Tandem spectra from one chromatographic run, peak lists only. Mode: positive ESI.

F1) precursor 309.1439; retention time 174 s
+++ (above 30% of base peak): [309.1444]
++ (10-30%): [291.1331,292.1367,307.1552]
+ (below 10%): [99.0822,106.0366,109.0990,120.0334,121.0638,133.0834,145.0829,147.0800,159.1111,181.0459,193.0426,195.1146,259.0736,269.3317,273.1304,289.2012,291.0590,293.1501]

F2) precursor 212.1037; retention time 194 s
+++ (above 30% of base peak): [105.0345,149.0590]
++ (10-30%): [201.1123]
+ (below 10%): [106.0390,107.0863,150.0651,151.0661,166.9636,175.0945,191.0504,195.1703,196.0602]

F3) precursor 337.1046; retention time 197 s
+++ (above 30% of base peak): [337.1050]
++ (10-30%): [275.0959,335.1499,335.1855]
+ (below 10%): [153.0894,173.0718,193.1394,199.0591,212.9415,223.0964,279.1176,293.1968,295.0519,295.1988,301.1422,309.0295,312.0570,316.0565,317.1781,327.1137,335.2300,335.2628]

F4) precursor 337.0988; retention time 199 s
+++ (above 30% of base peak): [335.1777]
++ (10-30%): [103.0541,123.0806,139.0116,153.0918,179.0688,223.1320,223.1557,224.0802,242.0821,247.2419,260.0988,282.0819,284.0892,288.1083,289.1049,294.1849,301.2180,311.2076,317.1178,318.1632,329.2136]

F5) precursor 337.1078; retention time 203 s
+++ (above 30% of base peak): [337.1051]
++ (10-30%): [335.1798]
+ (below 10%): [105.0316,129.0479,130.0663,145.0494,197.0777,200.9656,218.1569,222.0725,237.0655,243.0669,249.0932,275.2046,279.1340,295.9952,309.0434,318.1490,321.9981,335.2444]

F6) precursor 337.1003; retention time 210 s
+++ (above 30% of base peak): [337.1044]
+ (below 10%): [107.0526,117.0954,128.0627,138.0615,141.0257,165.0958,167.1435,169.0538,176.0668,185.0436,203.0599,213.0459,229.0820,231.0938,239.2381,249.0901,254.8631,255.0726,287.1103,313.1996,335.1862]

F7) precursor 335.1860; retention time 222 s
+++ (above 30% of base peak): [105.0336,130.0618,139.0632,143.1066,177.0496,179.0502,198.0839,207.0719,220.2130,222.0714,225.0848,233.0900,237.0931,238.1137,253.1770,259.0993,262.9962,273.8769,288.1759,333.1253,333.1609,335.1857]

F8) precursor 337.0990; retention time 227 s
+++ (above 30% of base peak): [337.1024]
++ (10-30%): [335.1826]
+ (below 10%): [93.0701,128.1345,130.1570,165.0905,195.9792,243.1442,247.2698,251.0204,253.9874,276.1519,277.1739,279.0508,282.0482,290.0182,293.1862,296.0463,298.0065,314.0531,317.1352,319.2741]

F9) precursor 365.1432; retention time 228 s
+++ (above 30% of base peak): [97.9650,150.0975,167.0662,197.0105,199.0336,199.1346,212.0774,215.0238,225.0756,229.1359,231.1328,243.1039,251.0362,267.1365,271.0703,311.1685,317.2096,327.2104,345.0059,363.1323,363.2081,363.2591]

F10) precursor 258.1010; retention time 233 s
+++ (above 30% of base peak): [105.0334,163.0758,239.1270]
++ (10-30%): [164.0792,240.1306,258.0991]
+ (below 10%): [98.0655,104.9643,106.0361,112.0808,115.0409,160.9902,162.9895,178.9973,212.9936,217.9027,219.0166,219.1078,236.0881,238.2241,241.1389,251.0332]

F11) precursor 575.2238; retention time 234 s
+++ (above 30% of base peak): [261.1053,337.1022]
++ (10-30%): [335.1822,338.1084,463.6880]
+ (below 10%): [135.0823,183.0983,197.0329,201.0811,261.1644,335.0950,336.9649,337.1890,383.0994,431.1270,437.3048,459.1477,465.7413,477.2520,482.2914,532.2009,573.3004]

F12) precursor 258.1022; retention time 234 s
+++ (above 30% of base peak): [105.0337,163.0747,239.1275]
++ (10-30%): [106.0374,164.0779,240.1316,258.0995]
+ (below 10%): [103.0682,107.0360,108.8665,112.9941,115.0110,117.0931,165.0777,166.0833,212.1991,215.1322,218.0817,221.1243,223.0249,223.1733,236.0805]

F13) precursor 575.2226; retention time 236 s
+++ (above 30% of base peak): [261.1108,337.1038]
++ (10-30%): [195.0312,262.1091,337.2075,338.1116,564.3563]
+ (below 10%): [105.0315,178.9915,203.8169,221.0221,274.0117,335.2079,341.0567,399.1312,401.2314,452.0302,453.1555,454.1423,459.7402,516.2126,522.8705]

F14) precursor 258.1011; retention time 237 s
+++ (above 30% of base peak): [163.0754,239.1279]
++ (10-30%): [105.0333,164.0784,240.1327,258.1004]
+ (below 10%): [106.0364,117.0915,165.0837,197.0741,221.1197,241.1355]

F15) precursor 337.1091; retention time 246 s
+++ (above 30% of base peak): [131.0501,145.0685,150.0684,167.0791,193.1221,222.1232,223.1112,265.2485,287.0899,311.9514,314.0728,335.1856,335.2203]

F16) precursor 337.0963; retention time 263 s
+++ (above 30% of base peak): [163.0759,176.0746,183.0231,189.1586,217.1080,221.1079,230.0098,230.1123,261.1163,279.0941,303.1571,311.1758,321.2279,335.1884]

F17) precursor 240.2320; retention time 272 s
+++ (above 30% of base peak): [240.2319]
++ (10-30%): [163.0768]
+ (below 10%): [95.0812,105.0331,109.1052,117.0931,123.1225,127.8939,149.0567,164.0784,183.1861,184.1734,193.1226,213.0437,215.0647,219.2137,220.9748,221.0842,221.1108,223.1705,233.9315]

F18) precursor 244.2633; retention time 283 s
+++ (above 30% of base peak): [244.2636]
+ (below 10%): [113.9665,134.1067,145.0878,145.1223,155.9641,167.0767,184.0361,185.0220,198.1372,203.0968,208.9475,211.0828,222.9391]

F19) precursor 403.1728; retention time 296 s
+++ (above 30% of base peak): [403.1708]
++ (10-30%): [149.0544]
+ (below 10%): [107.0855,150.0685,213.1591,235.1833,236.9553,243.1197,261.1839,269.1751,269.8900,290.1235,303.1191,315.0604,315.2051,318.8837,332.0954,341.1611,370.7314,382.1001,401.1907,401.2941]

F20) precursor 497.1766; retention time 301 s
+++ (above 30% of base peak): [497.1757]
+ (below 10%): [105.0275,111.0768,153.0598,157.0735,179.0049,185.0029,203.1391,223.1498,267.1497,270.1677,279.3500,361.2253,384.2135,408.9314,429.2877,434.0511,460.3374,461.5157,463.2936,471.8032,481.3355]

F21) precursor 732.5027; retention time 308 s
+++ (above 30% of base peak): [318.2993]
++ (10-30%): [316.3217,319.3029,437.1884]
+ (below 10%): [106.0859,125.9675,175.1158,253.1552,270.2758,279.8748,282.2782,293.9261,300.2866,301.2909,317.3272,318.3637,393.3114,438.1927,445.2754,523.2626,605.1403,732.4944]

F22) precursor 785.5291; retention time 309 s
+++ (above 30% of base peak): [268.2638,371.3256]
++ (10-30%): [269.2661,372.3301]
+ (below 10%): [101.0615,111.1146,123.0842,155.1556,177.0510,211.2070,233.0841,258.2839,270.2699,324.1349,370.8311,371.2350,373.3333,374.3738,417.2408,437.1916,438.2000,708.7006]

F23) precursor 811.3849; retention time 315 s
+++ (above 30% of base peak): [417.1861]
++ (10-30%): [418.1897,419.1940]
+ (below 10%): [171.1180,177.0923,183.1119,345.1392]

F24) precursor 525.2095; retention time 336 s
+++ (above 30% of base peak): [525.2072]
++ (10-30%): [105.0336]
+ (below 10%): [110.1065,135.0847,139.0514,155.1109,163.0708,182.0774,249.1151,261.1180,283.2184,306.1105,326.9948,337.0996,341.2454,351.1531,361.2290,460.3672,463.2687,469.3573,510.0149,523.2344]

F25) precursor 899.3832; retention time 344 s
+++ (above 30% of base peak): [899.3922]
++ (10-30%): [136.1151,143.0840,289.1318,361.1270,403.2614,486.2207,544.2085,563.9219,610.3087,684.2781,710.3153,753.1257]
+ (below 10%): [95.0914,158.0394,188.0062,219.1166,389.1440,400.2523,559.3416,687.1158,844.9014]

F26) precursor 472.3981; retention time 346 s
+++ (above 30% of base peak): [300.2861,472.3979]
++ (10-30%): [282.2828]
+ (below 10%): [95.0681,104.0698,137.9889,139.0795,159.1186,163.0631,193.1668,216.1556,231.1752,263.1605,277.1674,308.2223,331.6605,356.2272,375.1471,382.8192,390.7263,425.1324,432.9290]

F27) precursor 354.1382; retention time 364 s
+++ (above 30% of base peak): [105.0335,163.0768,354.1383]
++ (10-30%): [281.1015,331.2995,333.1540]
+ (below 10%): [93.0145,106.0408,135.1124,163.0266,163.1113,164.0760,175.1101,199.0392,209.1398,221.0605,232.1073,278.1049,293.1237,319.2528,331.1898,332.1603]

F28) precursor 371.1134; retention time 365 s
+++ (above 30% of base peak): [105.0332,163.0754,371.1148]
++ (10-30%): [106.0377,164.0795,309.0881,310.1016,368.1411,369.1437]
+ (below 10%): [137.1097,165.0046,212.9819,233.9984,263.0057,271.0278,283.2590,293.1897,314.0515,351.3244,353.2643,359.2174,369.1974]

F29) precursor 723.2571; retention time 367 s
+++ (above 30% of base peak): [381.1095]
++ (10-30%): [382.1119,383.1106]
+ (below 10%): [384.1165]

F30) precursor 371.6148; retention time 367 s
+++ (above 30% of base peak): [105.0341,163.0752]
++ (10-30%): [309.0968]
+ (below 10%): [105.0091,106.0390,117.0715,150.9828,164.0800,167.1741,193.0230,198.0473,236.9976,253.0141,259.0573,293.0399,310.0987,342.1898,343.1653,353.3286,354.3397,369.1126,369.1858]

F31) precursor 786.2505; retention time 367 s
+++ (above 30% of base peak): [444.0964,462.1080]
++ (10-30%): [105.0344,163.0747,179.0001,215.0167,319.0467,322.0620,340.0671,381.0937,443.0745,445.0983,446.1181,463.1046,464.1013,786.2444]
+ (below 10%): [171.1386,197.0062,216.0309,426.2563,465.2048,466.1241]

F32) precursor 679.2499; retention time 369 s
+++ (above 30% of base peak): [337.1042,365.1353,366.1372]
++ (10-30%): [319.1954]
+ (below 10%): [163.0859,187.0095,190.0400,220.9983,246.1579,320.1914,337.2040,339.1101,341.1827,354.1888,367.1429,492.2766,493.2874,520.3408,522.2657,527.2808,547.2460,675.3190]

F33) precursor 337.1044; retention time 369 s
+++ (above 30% of base peak): [337.1046]
++ (10-30%): [287.1445]
+ (below 10%): [125.0250,151.0955,158.9680,163.0757,176.0745,183.0713,207.0144,234.9239,254.0951,273.1160,293.2440,297.7216,302.1848,303.2053,311.0528,315.1412,317.1246,317.2131,317.3477,319.1959]

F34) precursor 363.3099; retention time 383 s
+++ (above 30% of base peak): [95.0506,105.0350,107.0710,113.0575,127.1485,133.0857,135.0430,163.0738,164.0811,165.0801,195.1223,195.2422,201.1120,249.2310,257.1087,275.1416,275.2637,280.2677,320.6647,335.8924,336.8953,338.1374]

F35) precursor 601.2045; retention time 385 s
+++ (above 30% of base peak): [601.2058]
++ (10-30%): [141.1106,149.0616,319.2236]
+ (below 10%): [116.0604,143.1255,234.0798,241.2535,253.1356,257.0355,289.1587,323.1657,365.1363,366.1402,421.1198,422.3533,465.2505,483.2784,537.4015,593.9265,596.4441,598.4053]

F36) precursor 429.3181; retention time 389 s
+++ (above 30% of base peak): [429.3187]
+ (below 10%): [107.0844,131.0932,151.1371,173.1265,188.0988,206.1255,215.1992,233.1178,236.0651,277.2190,311.1965,321.1420,322.2159,328.1966,329.1771,339.1839,393.3534,402.1398,411.3612,412.3736,422.0383]

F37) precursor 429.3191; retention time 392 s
+++ (above 30% of base peak): [429.3176]
++ (10-30%): [427.1516]
+ (below 10%): [99.1177,100.9973,107.0833,131.0681,163.0782,164.1006,166.0857,168.1137,181.0055,199.1232,221.1340,229.1899,232.1313,233.1212,305.1158,306.1159,315.2893,369.2888,411.3551,427.3388]

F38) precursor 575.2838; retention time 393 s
+++ (above 30% of base peak): [575.2829]
++ (10-30%): [163.0760,379.1768]
+ (below 10%): [133.0921,142.9411,149.0563,177.1116,211.0565,239.0859,275.1945,283.1045,337.1005,338.1099,365.1343,395.3284,396.3300,455.3304,456.3428,471.3282,480.7901,494.3408,573.3778]

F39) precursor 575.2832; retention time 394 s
+++ (above 30% of base peak): [575.2820]
+ (below 10%): [105.0361,117.0931,133.0847,141.1106,142.9367,163.0767,239.0856,319.2238,379.1841,386.2387,455.3314,456.3405,471.3145,472.3122,472.3252,493.3140,495.3240,530.4957,541.3406,572.4548,573.4031]

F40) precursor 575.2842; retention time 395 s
+++ (above 30% of base peak): [575.2827]
++ (10-30%): [163.0733]
+ (below 10%): [111.1165,126.0543,133.0877,142.9360,146.0928,164.0790,177.1122,233.0788,241.1145,287.1494,337.1022,337.3517,363.2457,455.3363,456.3383,471.3376,495.3806,572.4579,573.2524,573.7717]

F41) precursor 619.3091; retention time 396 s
+++ (above 30% of base peak): [619.3095]
++ (10-30%): [499.3605]
+ (below 10%): [142.9385,151.0369,177.1088,195.0603,237.0729,239.0878,243.1239,265.1007,275.1950,283.1113,287.1482,319.2189,455.3359,500.3636,515.3621,531.2527,539.3558,615.4764,616.4896,617.4202]

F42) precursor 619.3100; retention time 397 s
+++ (above 30% of base peak): [619.3110]
+ (below 10%): [142.9383,151.0302,177.1155,195.0626,239.0838,243.1177,265.1011,276.2047,285.1269,287.1492,309.1343,383.2782,499.3605,500.3661,515.3541,516.3463,539.3508,539.4146,599.4653,615.4924,615.9232]

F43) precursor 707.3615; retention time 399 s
+++ (above 30% of base peak): [587.4149,707.3618]
++ (10-30%): [588.4175]
+ (below 10%): [142.9416,239.0858,283.1105,363.2476,365.1357,366.1312,380.6513,427.3080,543.3814,587.4781,589.4208,590.4238,606.4266,607.4275,608.4336,627.4725,687.5224,703.5417,704.5446]

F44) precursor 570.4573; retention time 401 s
+++ (above 30% of base peak): [553.4332,570.4573]
++ (10-30%): [221.1389,371.2281,554.4334]
+ (below 10%): [133.0849,144.0786,177.1110,183.2128,189.0409,233.1840,265.1653,271.2561,295.6907,315.2933,327.0954,327.1925,341.0837,353.2125,372.2246,493.1154,555.4386]

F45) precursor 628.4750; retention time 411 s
+++ (above 30% of base peak): [413.3748,431.3906]
++ (10-30%): [311.2557,312.2603,412.3642,414.3798]
+ (below 10%): [126.0632,177.1738,187.1455,213.1657,311.2177,337.0997,339.2450,340.2546,395.3669,396.3689,411.3569,432.3971,496.3793,584.7067,592.3525,625.4610]

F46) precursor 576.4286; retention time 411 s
+++ (above 30% of base peak): [413.3769,414.3818]
++ (10-30%): [213.1632,294.1314,395.3672,415.3955,416.3885,521.4254,535.3427,557.4243,573.4871]
+ (below 10%): [93.0740,95.0855,105.0723,130.0776,195.0617,217.1986,243.1969,335.1495,339.2609,355.2858,537.3590]

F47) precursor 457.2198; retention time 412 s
+++ (above 30% of base peak): [455.3501,457.2183]
++ (10-30%): [173.1344,208.1776,437.3365,438.3583,439.3471]
+ (below 10%): [115.9576,133.0975,138.0907,140.0685,143.0801,147.1233,156.9962,157.1008,171.1152,225.1651,247.1745,273.1433,336.2481,337.2725,392.2488]

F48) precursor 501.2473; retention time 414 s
+++ (above 30% of base peak): [501.2462]
++ (10-30%): [127.1170,271.1915,413.1879,499.2687,499.3695]
+ (below 10%): [105.0376,107.0093,177.0838,204.1492,211.2067,225.1263,271.1577,273.1873,289.1990,293.1896,309.2844,392.7491,413.3541,463.1914,498.3860,498.5348]

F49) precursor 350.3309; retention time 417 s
+++ (above 30% of base peak): [151.0953]
++ (10-30%): [133.0831,152.1056,333.2943,348.2565]
+ (below 10%): [95.0836,116.0604,133.1136,137.0585,139.0748,239.1794,263.0960,265.0833,271.2504,293.2475,306.0025,309.2400,313.2767,329.6789,330.9691,334.3000,348.2902]

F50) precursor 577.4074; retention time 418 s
+++ (above 30% of base peak): [397.3452,575.4123]
++ (10-30%): [267.1635,285.1749,303.1846,398.3482,495.3692,577.4083]
+ (below 10%): [105.0707,107.0195,111.1207,121.1009,147.1145,195.1255,304.1973,310.2128,326.2004,345.2940,415.3574,416.3567,496.3686,513.3954]

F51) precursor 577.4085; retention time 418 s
+++ (above 30% of base peak): [303.1842,397.3467,398.3510]
++ (10-30%): [267.1614,285.1756,415.3556,495.3744,575.4174,577.4100]
+ (below 10%): [123.0395,147.1167,157.1001,171.1136,173.1292,229.1600,268.1717,287.1673,304.1847,399.3527,496.3719,497.3617,513.3846]

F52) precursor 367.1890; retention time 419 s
+++ (above 30% of base peak): [365.1352]
++ (10-30%): [303.1479,365.2688]
+ (below 10%): [105.1151,132.9943,144.9990,150.9783,158.9957,285.1343,287.1274,288.1285,304.1510,305.1413,321.1545,323.1533,325.1972,326.1577,339.1697,339.2171,342.1738,346.1726,360.1678]

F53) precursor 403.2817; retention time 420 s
+++ (above 30% of base peak): [403.2817]
++ (10-30%): [281.2450]
+ (below 10%): [142.1589,159.1160,171.1309,182.1122,194.0106,195.0479,267.1605,268.1641,270.2917,276.2247,303.1828,313.2204,361.2213,365.1244,371.2886,371.3286,400.3145,401.1517,401.2314,401.3065]

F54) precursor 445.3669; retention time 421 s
+++ (above 30% of base peak): [443.3312]
++ (10-30%): [429.3709]
+ (below 10%): [105.0722,108.0856,121.1001,141.0727,219.1752,257.1055,260.1851,282.1417,303.1671,337.2080,353.7360,367.3465,387.1731,394.2715,408.3336,411.3560,413.1033,413.3297,420.2102,443.2675]

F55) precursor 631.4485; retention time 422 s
+++ (above 30% of base peak): [629.2346]
++ (10-30%): [261.1100,409.1270,631.4444]
+ (below 10%): [124.0885,262.1155,263.1139,287.0828,289.2060,317.1724,337.1033,377.2729,392.3353,410.1330,425.3506,507.1980,508.2079,531.8428,590.3409,613.5173,616.4514,629.4282]

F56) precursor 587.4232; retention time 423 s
+++ (above 30% of base peak): [587.4255]
++ (10-30%): [102.0632,111.0704,117.0915,124.0807,144.0786,177.1107,217.8849,256.2614,296.1934,330.2423,338.2947,341.2746,411.3678,427.7561,545.3266,578.9091,579.4138]
+ (below 10%): [280.2445,319.1817,345.1055,529.3970]

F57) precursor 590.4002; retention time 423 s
+++ (above 30% of base peak): [102.0673,411.3575,587.4236,587.9244,588.4263,590.4006]
++ (10-30%): [115.0814,117.0931,133.0843,174.9865,177.1076,309.6901,325.1956,337.1029,337.2605,377.2025,469.3441,516.4427,578.8351,578.9034,579.4094,588.4920]

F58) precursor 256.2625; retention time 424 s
+++ (above 30% of base peak): [256.2644]
++ (10-30%): [214.2140]
+ (below 10%): [161.0835,165.1671,181.1528,206.1301,211.1460,215.8878,219.2068,229.0744,249.0647,251.9002,254.1578]

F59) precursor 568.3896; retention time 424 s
+++ (above 30% of base peak): [487.3514,556.8885,565.4095,565.9094,566.4105,568.3865]
++ (10-30%): [96.9423,177.1135,230.0005,557.3922,557.9055,559.8655]
+ (below 10%): [119.0810,122.0656,124.0863,166.0858,269.2433,317.1848,317.7127,383.7495,396.3907,558.3940]

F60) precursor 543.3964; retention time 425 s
+++ (above 30% of base peak): [534.8892,543.3979]
++ (10-30%): [133.0858,535.3768,537.3624]
+ (below 10%): [191.1463,194.2017,240.1059,284.2397,337.2722,489.5231,495.2458,499.3809,509.9952,510.0151,510.9984,517.4418,518.2880,524.3672,535.8812,537.8688,541.4337]

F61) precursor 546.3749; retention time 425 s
+++ (above 30% of base peak): [534.8849,543.3913,543.8965,544.4004,546.3762]
++ (10-30%): [89.0628,102.0693,124.0804,133.0849,162.1198,177.1117,243.1535,249.1714,263.2421,279.1636,350.2815,381.3558,508.4978,513.3430,535.3919,537.3547,537.8573]

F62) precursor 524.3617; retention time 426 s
+++ (above 30% of base peak): [512.8717,513.3693,515.3482,515.8530,521.3818,521.8835,522.3887,524.3643]
++ (10-30%): [133.0807,177.1126,227.1638,417.2328,504.8577]
+ (below 10%): [127.1147,155.0962,189.0052,199.1298,243.1694,308.2412,333.1884,513.8708,516.3447]

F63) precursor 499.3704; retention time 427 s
+++ (above 30% of base peak): [490.8566,491.3584,497.3564,499.3690]
++ (10-30%): [243.2351,255.2346,491.8595,492.3522,493.3359,493.8283,494.3300,496.3563]
+ (below 10%): [133.0909,199.1261,233.1200,237.2232,265.1630,374.7617,395.2473,480.4803,494.3755,496.4069]

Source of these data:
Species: Homo sapiens
Acquired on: maXis
Material: skin swab
Data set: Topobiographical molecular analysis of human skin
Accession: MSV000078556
